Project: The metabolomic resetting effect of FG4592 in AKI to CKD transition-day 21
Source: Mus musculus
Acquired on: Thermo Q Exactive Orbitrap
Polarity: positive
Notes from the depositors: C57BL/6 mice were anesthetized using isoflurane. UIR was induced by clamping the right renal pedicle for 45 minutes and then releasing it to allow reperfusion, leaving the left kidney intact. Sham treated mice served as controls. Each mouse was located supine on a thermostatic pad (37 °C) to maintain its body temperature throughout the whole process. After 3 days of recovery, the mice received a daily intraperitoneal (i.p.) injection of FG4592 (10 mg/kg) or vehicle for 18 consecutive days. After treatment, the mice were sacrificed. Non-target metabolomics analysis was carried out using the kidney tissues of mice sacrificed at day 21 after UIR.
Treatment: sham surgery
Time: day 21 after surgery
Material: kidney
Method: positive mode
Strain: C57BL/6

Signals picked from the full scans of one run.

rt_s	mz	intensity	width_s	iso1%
55	237.2	5.3e5	26	-
55	98.1	5.2e5	18	-
55	154.1	3.9e5	20	-
55	392.3	2.6e5	41	-
55	179.1	2.1e5	19	-
56	144.1	1.3e6	7	-
56	174.1	2.1e5	6	-
58	115.0	1.0e6	10	-
58	135.1	3.0e5	30	-
59	205.1	2.7e6	6	-
59	156.0	1.0e6	10	-
59	129.1	7.9e5	4	-
59	97.0	2.5e5	44	-
61	144.1	1.3e6	6	-
61	144.1	1.3e6	29	-
61	126.1	1.1e6	15	-
61	125.1	4.3e5	24	-
62	138.1	7.3e5	4	-
62	107.1	5.3e5	13	-
64	205.1	3.1e6	17	14
64	143.0	1.4e6	7	-
64	144.1	1.2e6	9	-
64	144.1	1.1e6	4	-
64	130.1	9.6e5	10	-
64	136.1	9.4e5	11	-
64	301.1	8.0e5	37	-
64	194.1	7.5e5	8	-
64	182.1	2.7e5	11	-
64	115.1	2.5e5	7	-
65	171.1	2.4e6	18	-
65	153.1	4.7e5	33	-
65	128.1	4.6e5	7	-
65	187.1	2.7e5	23	-
65	436.3	2.4e5	33	-
65	155.1	2.0e5	19	-
66	183.0	3.0e6	14	5
66	142.0	2.3e6	30	7
66	155.0	2.0e6	9	-
66	146.2	1.6e6	6	-
66	132.0	1.4e6	36	9
66	391.3	8.6e5	41	-
66	166.1	7.8e5	17	16
66	223.1	6.1e5	39	-
66	174.1	2.7e5	10	-
66	127.1	2.5e5	22	-
66	182.1	2.2e5	16	-
68	160.0	2.4e6	7	-
68	137.0	1.9e6	24	-
68	144.1	1.3e6	13	-
68	115.0	9.3e5	14	-
68	138.1	7.3e5	16	-
68	107.1	4.9e5	10	-
68	137.1	4.4e5	18	-
68	163.0	3.2e5	41	-
69	156.0	2.2e6	5	-
69	146.2	2.2e6	4	-
69	170.1	1.3e6	5	-
69	209.1	1.0e6	5	-
69	186.1	1.0e6	8	-
69	160.1	5.9e5	5	-
69	167.1	5.4e5	18	-
69	99.1	5.0e5	44	-
69	119.0	4.8e5	5	-
69	160.2	3.4e5	5	-
69	326.2	2.1e5	20	-
70	164.1	3.8e6	4	15
70	127.0	3.4e6	15	11
70	103.1	1.9e6	8	-
70	209.1	1.7e6	10	-
70	170.1	8.0e5	5	-
70	176.0	4.1e5	8	-
70	283.0	3.9e5	12	-
70	108.5	3.9e5	7	-
70	211.1	2.9e5	12	-
70	271.1	2.0e5	12	-
72	174.0	3.9e6	5	-
72	91.5	3.5e6	5	-
72	258.0	3.0e6	5	-
72	170.0	2.6e6	5	-
72	209.1	2.6e6	8	-
72	201.0	2.6e6	5	7
72	133.0	2.5e6	9	-
72	186.1	2.4e6	5	17
72	226.0	2.2e6	5	-
72	287.0	2.0e6	5	-
72	142.1	2.0e6	5	-
72	424.0	1.9e6	5	-
72	235.0	1.9e6	5	-
72	103.0	1.8e6	5	-
72	240.0	1.8e6	5	-
72	103.1	1.8e6	8	-
72	101.1	1.7e6	5	-
72	98.0	1.6e6	5	-
72	217.0	1.6e6	5	-
72	400.9	1.4e6	5	-
72	121.0	1.4e6	6	-
72	310.0	1.3e6	5	-
72	183.0	1.2e6	5	-
72	281.0	1.2e6	5	-
72	203.0	1.1e6	5	19
